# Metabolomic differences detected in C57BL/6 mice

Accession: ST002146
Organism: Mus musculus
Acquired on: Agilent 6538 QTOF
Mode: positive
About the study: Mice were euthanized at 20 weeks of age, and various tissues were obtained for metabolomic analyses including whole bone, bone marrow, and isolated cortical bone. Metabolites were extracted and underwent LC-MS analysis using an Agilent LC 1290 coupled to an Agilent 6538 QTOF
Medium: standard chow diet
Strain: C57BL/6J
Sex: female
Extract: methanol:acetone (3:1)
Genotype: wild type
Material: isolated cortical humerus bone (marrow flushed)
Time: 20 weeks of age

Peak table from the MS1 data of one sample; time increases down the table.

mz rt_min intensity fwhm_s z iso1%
301.140 14.85 1.2e3 18 - -
137.106 14.92 2.9e3 57 - -
288.918 14.92 1.4e3 108 - -
226.901 14.94 1.6e3 12 - -
114.088 14.96 1.2e3 25 - -
297.164 14.99 1.6e3 26 - -
267.119 14.99 1.3e3 10 - -
114.951 15.01 1.8e3 29 - -
128.948 15.01 1.1e3 26 - -
114.955 15.03 1.7e3 10 - -
305.154 15.03 1.6e3 11 - -
285.271 15.05 2.1e3 20 - -
215.119 15.05 1.8e3 57 - -
138.097 15.08 6.1e3 16 - -
116.102 15.08 1.2e3 22 - -
143.995 15.12 2.1e3 65 - -
381.291 15.12 1.6e3 56 - -
120.968 15.14 2.5e3 12 - -
141.953 15.14 2.2e3 25 - -
134.891 15.14 1.8e3 25 - -
285.276 15.17 2.5e3 44 - -
200.901 15.17 1.6e3 19 - -
148.110 15.17 1.4e3 25 - -
121.086 15.17 1.2e3 33 - -
267.113 15.19 1.5e3 46 - -
139.104 15.19 1.1e3 33 - -
220.932 15.21 1.5e3 18 - -
244.915 15.24 3.2e3 79 - -
158.972 15.24 1.7e3 30 - -
258.247 15.26 1.3e3 87 - -
141.957 15.28 2.8e3 23 - -
214.136 15.30 2.0e3 41 - -
120.964 15.33 2.8e3 65 - -
116.928 15.33 1.3e3 14 - -
139.100 15.33 1.1e3 12 - -
137.958 15.35 2.3e3 12 - -
296.882 15.37 1.3e3 14 - -
267.261 15.37 1.2e3 38 - -
212.140 15.39 1.2e3 16 - -
142.974 15.42 3.0e3 56 - -
245.095 15.46 1.7e3 7 - -
193.923 15.46 1.4e3 25 - -
114.088 15.46 1.1e3 34 - -
138.097 15.55 6.4e3 42 - -
217.097 15.55 4.4e3 12 - -
102.951 15.55 1.6e3 31 - -
221.874 15.55 1.4e3 12 - -
110.067 15.55 1.2e3 25 - -
105.068 15.55 1.1e3 8 - -
248.893 15.58 1.4e3 64 - -
214.910 15.60 2.6e3 16 - -
161.977 15.62 1.5e3 15 - -
198.909 15.64 1.5e3 52 - -
305.154 15.64 1.4e3 25 - -
217.103 15.67 4.0e3 14 - -
130.155 15.67 2.1e3 34 - -
239.234 15.69 1.3e3 20 - -
137.106 15.71 2.1e3 30 - -
99.998 15.71 1.9e3 7 - -
134.887 15.71 1.3e3 16 - -
220.932 15.71 1.3e3 8 - -
114.955 15.73 1.9e3 34 - -
215.119 15.73 1.7e3 42 - -
200.901 15.76 1.1e3 14 - -
240.953 15.78 1.5e3 19 - -
161.101 15.78 1.1e3 8 - -
143.995 15.80 1.8e3 11 - -
305.148 15.89 1.1e3 10 - -
285.276 15.92 1.7e3 5 - -
166.128 15.94 1.2e3 14 - -
297.164 15.96 1.2e3 29 - -
217.097 15.98 4.2e3 25 - -
147.028 15.98 3.0e3 18 - -
141.957 15.98 2.5e3 48 - -
214.910 16.01 2.0e3 11 - -
126.961 16.01 1.2e3 14 - -
425.210 16.01 1.1e3 80 - -
256.902 16.03 1.2e3 33 - -
226.948 16.05 1.9e3 18 - -
305.154 16.05 1.5e3 16 - -
143.991 16.05 1.5e3 12 - -
108.961 16.07 2.5e3 12 - -
125.984 16.07 1.6e3 45 - -
134.887 16.07 1.4e3 11 - -
267.261 16.07 1.1e3 15 - -
111.943 16.10 1.2e3 29 - -
288.918 16.10 1.1e3 26 - -
296.888 16.10 1.1e3 30 - -
239.234 16.12 1.3e3 20 - -
205.905 16.12 1.2e3 184 - -
158.976 16.14 1.9e3 20 - -
161.101 16.14 1.2e3 19 - -
138.097 16.17 7.0e3 15 - -
143.995 16.17 2.2e3 61 - -
136.110 16.19 4.1e3 45 - -
142.974 16.19 2.9e3 30 - -
269.129 16.19 1.1e3 42 - -
110.067 16.21 1.6e3 16 - -
120.968 16.23 2.7e3 26 - -
111.940 16.28 1.4e3 11 - -
166.128 16.28 1.2e3 27 - -
128.948 16.30 1.5e3 8 - -
120.078 16.32 2.0e3 35 - -
99.998 16.32 1.9e3 8 - -
226.901 16.32 1.5e3 14 - -
267.261 16.35 1.5e3 12 - -
116.928 16.37 1.5e3 45 - -
230.884 16.39 1.6e3 25 - -
132.899 16.39 1.3e3 56 - -
111.943 16.39 1.2e3 10 - -
231.905 16.42 1.6e3 38 - -
134.891 16.42 1.5e3 34 - -
138.101 16.44 5.5e3 23 - -
137.106 16.44 2.1e3 22 - -
217.103 16.48 4.1e3 41 1 17
226.948 16.48 1.8e3 14 - -
258.247 16.48 1.4e3 54 - -
110.067 16.48 1.1e3 26 - -
125.984 16.51 2.0e3 19 - -
267.119 16.51 1.2e3 34 - -
220.932 16.53 1.9e3 19 - -
220.927 16.55 1.7e3 12 - -
114.088 16.55 1.3e3 59 - -
250.174 16.60 1.2e3 18 - -
141.953 16.62 2.9e3 46 - -
215.119 16.62 1.5e3 18 - -
183.971 16.62 1.4e3 71 - -
420.832 16.62 1.3e3 29 - -
120.078 16.62 1.2e3 41 - -
218.915 16.64 1.4e3 74 - -
172.093 16.64 1.3e3 18 - -
128.948 16.64 1.1e3 25 - -
105.008 16.69 1.6e3 18 - -
200.901 16.69 1.5e3 10 - -
111.943 16.69 1.2e3 10 - -
176.926 16.69 1.2e3 30 - -
102.951 16.71 1.5e3 14 - -
142.974 16.78 2.6e3 35 - -
286.276 16.78 1.1e3 34 - -
226.901 16.80 2.0e3 16 - -
136.057 16.82 3.4e3 26 - -
212.140 16.82 1.3e3 27 - -
246.906 16.82 1.3e3 33 - -
168.933 16.87 3.2e3 120 - -
276.886 16.87 1.6e3 10 - -
214.136 16.87 1.4e3 14 - -
215.124 16.87 1.3e3 8 - -
285.276 16.89 2.6e3 94 - -
178.024 16.89 1.5e3 41 - -
109.099 16.89 1.2e3 52 - -
243.936 16.91 1.6e3 45 - -
296.888 16.94 1.2e3 30 - -
266.954 16.94 1.2e3 23 - -
138.101 16.96 4.2e3 18 - -
137.106 16.96 2.2e3 25 - -
301.134 16.96 1.8e3 127 - -
267.261 16.96 1.2e3 22 - -
259.108 16.96 1.2e3 8 - -
136.110 16.98 2.9e3 11 - -
141.957 16.98 2.7e3 16 - -
204.884 16.98 1.2e3 23 - -
105.008 16.98 1.1e3 8 - -
246.906 16.98 1.1e3 10 - -
114.955 17.01 2.0e3 16 - -
102.951 17.01 1.9e3 10 - -
126.961 17.01 1.7e3 29 - -
214.910 17.03 2.8e3 19 - -
160.176 17.03 2.0e3 37 - -
193.928 17.03 1.7e3 25 - -
267.113 17.03 1.3e3 23 - -
196.962 17.03 1.1e3 8 - -
176.986 17.05 1.2e3 12 - -
166.128 17.05 1.1e3 25 - -
425.210 17.07 1.3e3 68 - -
224.909 17.07 1.2e3 16 - -
254.866 17.10 1.2e3 14 - -
117.931 17.12 1.5e3 15 - -
176.926 17.12 1.1e3 8 - -
214.915 17.14 3.1e3 49 - -
288.918 17.14 1.2e3 26 - -
226.948 17.16 2.1e3 23 - -
238.868 17.16 1.1e3 14 - -
143.995 17.19 1.6e3 8 - -
248.893 17.19 1.4e3 95 - -
114.088 17.19 1.1e3 12 - -
342.231 17.19 1.1e3 20 - -
116.069 17.21 1.2e3 11 - -
110.056 17.23 1.5e3 8 - -
305.154 17.23 1.3e3 12 - -
414.266 17.23 1.1e3 45 - -
217.097 17.28 3.9e3 67 - -
137.962 17.28 2.7e3 44 - -
134.891 17.28 2.3e3 23 - -
120.964 17.30 3.7e3 65 - -
99.998 17.30 2.0e3 74 - -
166.128 17.30 1.1e3 11 - -
193.923 17.32 2.4e3 23 - -
276.886 17.32 1.4e3 18 - -
133.004 17.35 1.5e3 16 - -
236.851 17.35 1.1e3 34 - -
